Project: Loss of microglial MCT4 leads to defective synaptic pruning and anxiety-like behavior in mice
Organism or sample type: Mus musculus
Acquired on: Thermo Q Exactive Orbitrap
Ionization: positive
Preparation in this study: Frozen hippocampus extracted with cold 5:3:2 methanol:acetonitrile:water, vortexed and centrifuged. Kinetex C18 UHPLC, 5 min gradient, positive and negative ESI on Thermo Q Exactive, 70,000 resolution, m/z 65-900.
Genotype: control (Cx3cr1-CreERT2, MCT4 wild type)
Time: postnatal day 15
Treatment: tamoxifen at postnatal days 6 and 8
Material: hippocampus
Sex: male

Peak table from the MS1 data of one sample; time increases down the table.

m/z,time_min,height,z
81.729,3.05,2.1e3,-
69.045,3.06,1.0e5,-
122.925,3.06,2.6e4,-
86.097,3.06,2.2e4,-
84.057,3.06,1.7e4,-
111.020,3.06,1.4e4,-
73.029,3.06,1.4e4,-
114.091,3.06,8.8e3,-
102.068,3.06,6.1e3,-
110.522,3.06,6.0e3,-
144.976,3.06,5.3e3,-
118.123,3.06,2.8e3,-
170.089,3.06,2.5e3,-
103.075,3.06,2.4e3,-
132.035,3.06,2.3e3,-
130.087,3.06,2.0e3,-
130.069,3.06,2.0e3,-
110.020,3.07,6.0e4,-
88.112,3.07,4.9e3,-
101.068,3.07,4.2e3,-
105.039,3.07,2.8e3,-
818.569,3.07,2.5e3,-
628.195,3.08,5.0e3,-
146.981,3.09,4.2e5,-
84.044,3.09,4.4e4,-
140.082,3.09,3.8e4,-
79.990,3.09,3.6e4,-
522.356,3.09,2.2e4,-
179.093,3.09,2.2e4,-
274.873,3.09,1.3e4,-
106.951,3.09,1.1e4,-
358.217,3.09,8.7e3,-
190.912,3.09,7.1e3,-
399.326,3.09,6.4e3,-
663.454,3.09,6.3e3,1
310.311,3.09,5.4e3,-
776.234,3.09,5.2e3,-
120.056,3.09,4.6e3,-
777.234,3.09,4.4e3,-
148.087,3.09,4.1e3,-
276.872,3.09,4.0e3,-
83.168,3.09,3.8e3,-
397.311,3.09,3.8e3,-
741.196,3.09,3.6e3,-
87.398,3.09,3.6e3,-
86.059,3.09,3.5e3,-
85.393,3.09,3.5e3,-
84.731,3.09,3.1e3,-
213.983,3.09,2.9e3,-
230.140,3.09,2.7e3,-
233.079,3.09,2.4e3,-
123.100,3.09,2.3e3,-
508.304,3.09,2.3e3,-
99.092,3.09,2.0e3,-
221.994,3.09,2.0e3,-
680.481,3.10,3.2e3,-
685.436,3.10,3.0e3,-
442.797,3.10,2.9e3,-
89.507,3.12,4.6e3,-
379.300,3.12,2.8e3,-
368.389,3.12,2.4e3,-
296.295,3.14,5.6e3,-
70.065,3.14,2.4e3,-
113.071,3.14,8.7e4,1
140.082,3.14,6.3e4,-
116.107,3.14,4.5e4,-
102.074,3.14,3.1e4,-
76.039,3.14,2.3e4,-
84.057,3.14,2.0e4,-
90.977,3.14,1.9e4,-
95.060,3.14,1.8e4,-
98.071,3.14,1.4e4,-
68.050,3.14,1.2e4,-
138.066,3.14,1.2e4,-
365.321,3.14,1.2e4,-
85.076,3.14,1.1e4,-
97.076,3.14,9.4e3,-
117.066,3.14,9.4e3,-
80.050,3.14,6.3e3,-
110.071,3.14,5.6e3,-
75.055,3.14,5.5e3,-
107.060,3.14,4.8e3,-
148.087,3.14,4.5e3,-
330.247,3.14,2.9e3,-
85.067,3.14,2.9e3,-
86.060,3.14,2.7e3,-
132.056,3.14,2.4e3,-
112.087,3.14,2.2e3,-
125.084,3.14,2.1e3,-
126.103,3.14,2.0e3,-
139.051,3.14,2.0e3,-
103.006,3.15,4.0e3,-
197.104,3.15,2.9e3,-
211.131,3.15,2.3e3,-
620.393,3.15,2.1e3,-
498.416,3.15,2.0e3,-
81.045,3.16,1.3e5,-
104.107,3.16,7.7e4,-
100.063,3.16,6.2e4,-
99.055,3.16,4.8e4,-
179.093,3.16,2.4e4,-
72.068,3.16,2.1e4,-
71.061,3.16,1.6e4,-
120.056,3.16,6.3e3,-
152.082,3.16,5.9e3,-
161.082,3.16,5.6e3,-
137.082,3.16,5.4e3,-
89.507,3.16,4.0e3,-
94.053,3.16,3.8e3,-
135.079,3.16,3.6e3,-
112.063,3.16,3.3e3,-
150.066,3.16,3.1e3,-
154.098,3.16,3.0e3,-
149.083,3.16,2.9e3,-
426.822,3.16,2.9e3,-
141.066,3.16,2.3e3,-
111.055,3.16,2.2e3,-
118.050,3.16,2.2e3,-
85.040,3.17,5.3e4,-
381.316,3.17,3.8e4,1
775.548,3.17,3.0e4,-
84.508,3.17,2.8e4,-
90.065,3.17,7.2e3,-
523.359,3.17,7.0e3,-
81.617,3.17,4.5e3,-
842.569,3.17,2.5e3,-
122.925,3.18,3.8e4,-
319.264,3.18,1.5e4,-
144.977,3.18,6.1e3,-
454.293,3.18,3.8e3,-
754.568,3.18,3.2e3,-
87.399,3.18,3.1e3,-
666.604,3.19,4.3e3,-
410.849,3.20,2.8e3,-
716.523,3.20,2.5e3,-
84.057,3.20,1.1e4,-
385.347,3.21,2.1e4,1
367.336,3.21,1.4e4,1
138.058,3.21,5.0e3,-
101.074,3.21,4.3e3,-
73.029,3.22,1.1e4,-
120.048,3.22,6.3e3,-
110.522,3.22,5.1e3,-
81.988,3.22,3.7e3,-
102.055,3.22,3.2e3,-
116.071,3.22,3.0e3,-
132.102,3.22,2.2e3,-
170.097,3.23,5.0e5,1
124.087,3.23,2.2e5,-
153.139,3.23,1.4e5,-
114.066,3.23,1.3e5,-
774.544,3.23,7.1e4,-
110.020,3.23,5.5e4,-
171.149,3.23,4.2e4,-
365.321,3.23,2.8e4,1
136.022,3.23,1.5e4,-
213.147,3.23,1.4e4,-
137.046,3.23,1.3e4,-
207.124,3.23,8.9e3,-
90.065,3.23,8.0e3,-
98.984,3.23,7.1e3,-
230.248,3.23,6.5e3,-
199.181,3.23,6.1e3,-
81.617,3.23,5.6e3,-
93.057,3.23,4.8e3,-
190.912,3.23,4.4e3,-
184.113,3.23,4.3e3,-
90.177,3.23,4.2e3,-
85.076,3.23,3.9e3,-
643.588,3.23,3.9e3,-
117.110,3.23,3.6e3,-
87.399,3.23,3.5e3,-
101.067,3.23,3.3e3,-
301.285,3.23,3.3e3,-
85.393,3.23,3.2e3,-
83.168,3.23,3.1e3,-
644.591,3.23,2.8e3,-
198.128,3.23,2.8e3,-
172.957,3.23,2.7e3,-
358.835,3.23,2.5e3,-
224.128,3.23,2.4e3,-
81.729,3.23,2.3e3,-
119.090,3.23,2.1e3,-
105.042,3.24,5.7e5,1
79.990,3.24,3.9e4,-
103.955,3.24,3.0e4,-
100.063,3.24,9.8e3,-
187.127,3.24,8.3e3,-
206.886,3.24,6.2e3,-
100.076,3.24,4.1e3,-
101.075,3.24,3.5e3,-
125.083,3.24,2.3e3,-
132.077,3.25,5.8e4,-
124.923,3.25,5.0e3,-
399.326,3.25,3.8e3,-
288.290,3.25,3.0e3,-
86.060,3.25,2.7e3,-
667.607,3.25,2.5e3,-
152.057,3.25,2.3e3,-
84.731,3.25,2.3e3,-
120.011,3.25,2.0e3,-
120.048,3.26,4.4e3,-
69.045,3.27,1.8e5,-
404.150,3.27,4.4e3,-
90.055,3.27,2.8e3,-
114.066,3.28,1.0e5,-
104.107,3.28,9.6e4,-
74.071,3.28,7.3e4,-
84.044,3.28,5.7e4,-
132.077,3.28,5.0e4,1
86.097,3.28,3.5e4,-
79.990,3.28,3.2e4,-
122.925,3.28,3.1e4,-
74.097,3.28,2.5e4,-
118.086,3.28,2.2e4,-
106.951,3.28,1.0e4,-
152.022,3.28,9.8e3,-
190.912,3.28,7.5e3,-
135.067,3.28,7.3e3,-
258.899,3.28,7.0e3,-
105.039,3.28,5.8e3,-
94.065,3.28,5.3e3,-
105.038,3.28,4.0e3,-
156.042,3.28,3.2e3,-
113.107,3.28,2.0e3,-
146.981,3.29,4.6e5,-
69.045,3.29,2.0e5,-
284.295,3.29,4.8e4,1
140.082,3.29,2.9e4,-
179.093,3.29,1.5e4,-
342.337,3.29,1.2e4,-
144.977,3.29,9.0e3,-
368.353,3.29,4.7e3,-
397.325,3.29,3.2e3,-
127.050,3.29,2.2e3,-
526.758,3.29,2.1e3,-
728.521,3.29,2.1e3,-
774.599,3.29,2.0e3,-
85.040,3.30,9.1e3,-
530.324,3.30,7.7e3,-
72.068,3.30,3.4e3,-
310.311,3.31,4.3e4,1
480.309,3.31,3.9e3,-
536.504,3.31,2.9e3,-
370.217,3.31,2.5e3,-
87.062,3.31,2.0e3,-
786.507,3.31,7.6e3,-
566.551,3.32,2.3e3,-
667.607,3.32,1.9e3,-
138.058,3.33,4.5e3,-
99.055,3.33,4.3e3,-
463.332,3.33,3.8e3,-
859.603,3.33,2.0e3,-
90.977,3.34,9.8e4,-
359.241,3.34,8.1e3,-
146.975,3.34,4.4e3,-
155.155,3.34,4.2e3,-
120.081,3.34,3.4e3,-
866.530,3.34,3.4e3,-
75.055,3.34,2.1e3,-
104.107,3.35,1.4e5,-
102.091,3.35,6.1e4,-
103.955,3.35,3.9e4,-
105.954,3.35,1.6e4,-
383.331,3.35,8.2e3,-
106.951,3.35,8.1e3,-
372.233,3.35,7.8e3,1
771.514,3.35,6.9e3,-
84.619,3.35,6.8e3,-
330.337,3.35,6.5e3,-
86.950,3.35,5.6e3,-
176.092,3.35,5.1e3,-
800.550,3.35,4.9e3,-
256.152,3.35,4.3e3,-
118.123,3.35,4.3e3,-
109.522,3.35,4.1e3,-
90.065,3.35,4.0e3,-
226.159,3.35,2.8e3,-
358.835,3.35,2.7e3,-
752.523,3.35,2.3e3,-
87.062,3.35,2.3e3,-
81.617,3.35,2.3e3,-
531.328,3.35,2.2e3,-
154.136,3.35,2.1e3,-
170.097,3.36,3.9e5,-
69.045,3.36,2.7e5,-
153.139,3.36,1.8e5,-
114.066,3.36,1.3e5,-
80.948,3.36,8.1e4,-
113.071,3.36,7.9e4,-
84.045,3.36,7.3e4,1
110.020,3.36,4.9e4,-
86.097,3.36,4.3e4,-
74.097,3.36,3.1e4,-
89.069,3.36,2.1e4,-
106.039,3.36,7.5e3,-
88.112,3.36,5.3e3,-
124.923,3.36,4.8e3,-
111.039,3.36,2.5e3,-
808.488,3.36,2.4e3,-
186.981,3.36,2.3e3,-
552.307,3.36,2.3e3,-
125.084,3.36,2.3e3,-
830.568,3.36,2.3e3,-
74.071,3.37,1.1e5,-
152.022,3.37,8.3e3,-
136.048,3.37,4.8e3,-
85.076,3.37,4.1e3,-
110.522,3.37,4.0e3,-
105.046,3.37,3.5e3,-
154.059,3.37,2.1e3,-
140.082,3.37,2.7e4,-
179.093,3.37,1.9e4,-
120.056,3.37,7.1e3,-
126.066,3.37,2.3e3,-
812.521,3.39,7.6e3,-
336.327,3.39,6.1e3,-
354.319,3.39,5.3e3,-
510.784,3.39,3.6e3,-
304.285,3.39,3.2e3,-
809.084,3.39,2.9e3,-
821.591,3.39,2.8e3,-
87.062,3.39,2.6e3,-
299.111,3.39,2.4e3,-
69.045,3.40,2.4e5,-
103.955,3.40,5.1e4,-
483.076,3.40,2.7e4,-
796.526,3.40,1.6e4,1
467.102,3.40,1.5e4,1
770.511,3.40,1.4e4,-
485.074,3.40,8.0e3,1
86.950,3.40,6.4e3,-
787.509,3.40,4.6e3,-
90.065,3.40,3.9e3,-
284.332,3.40,3.2e3,-
457.278,3.40,2.8e3,-
137.116,3.40,2.4e3,-
81.617,3.40,2.3e3,-
478.836,3.40,2.0e3,-
110.020,3.42,3.1e4,-
140.082,3.42,2.3e4,-
179.093,3.42,1.7e4,-
344.262,3.42,1.6e4,1
770.061,3.42,3.0e3,-
227.955,3.42,2.3e3,-
852.560,3.42,2.3e3,-
167.118,3.43,2.4e3,-
150.933,3.44,2.3e3,-
100.063,3.45,3.8e4,1
85.040,3.45,2.7e4,-
144.976,3.45,1.4e4,-
105.046,3.45,6.7e3,-
83.058,3.46,9.6e3,-
91.980,3.46,2.5e3,-
86.096,3.47,4.5e4,-
110.020,3.47,3.9e4,-
74.097,3.47,3.7e4,-
144.977,3.47,1.6e4,-
88.112,3.47,7.1e3,-
118.123,3.47,5.8e3,-
292.846,3.47,2.7e3,-
299.110,3.47,2.4e3,-
381.352,3.47,2.2e3,-
819.512,3.47,2.1e3,-
370.278,3.48,1.3e4,1
788.522,3.48,1.2e4,-
170.089,3.48,3.0e3,-
819.574,3.48,2.5e3,-
90.977,3.48,1.9e5,-
80.948,3.48,8.6e4,-
113.071,3.48,7.3e4,-
158.964,3.48,5.9e4,-
147.978,3.48,7.9e3,-
146.974,3.48,7.4e3,-
123.972,3.48,6.0e3,-
344.202,3.48,3.6e3,-
121.966,3.48,2.5e3,-
87.092,3.48,2.5e3,-
139.087,3.48,2.3e3,-
369.429,3.48,2.3e3,-
817.557,3.48,2.2e3,-
116.082,3.48,2.1e3,-
170.091,3.48,2.0e3,-
808.487,3.48,2.0e3,-
130.087,3.48,2.0e3,-
104.107,3.49,1.6e5,1
103.955,3.49,6.4e4,1
152.022,3.49,6.6e3,-
810.504,3.49,4.3e3,1
132.987,3.49,3.4e3,-
87.062,3.49,3.2e3,-
138.907,3.49,3.0e3,-
101.068,3.49,2.7e3,-
151.123,3.49,2.6e3,-
394.875,3.49,2.3e3,-
342.337,3.50,8.4e3,-
368.353,3.50,3.8e3,-
510.784,3.50,2.3e3,-
876.570,3.50,2.2e3,-
830.565,3.50,2.1e3,-
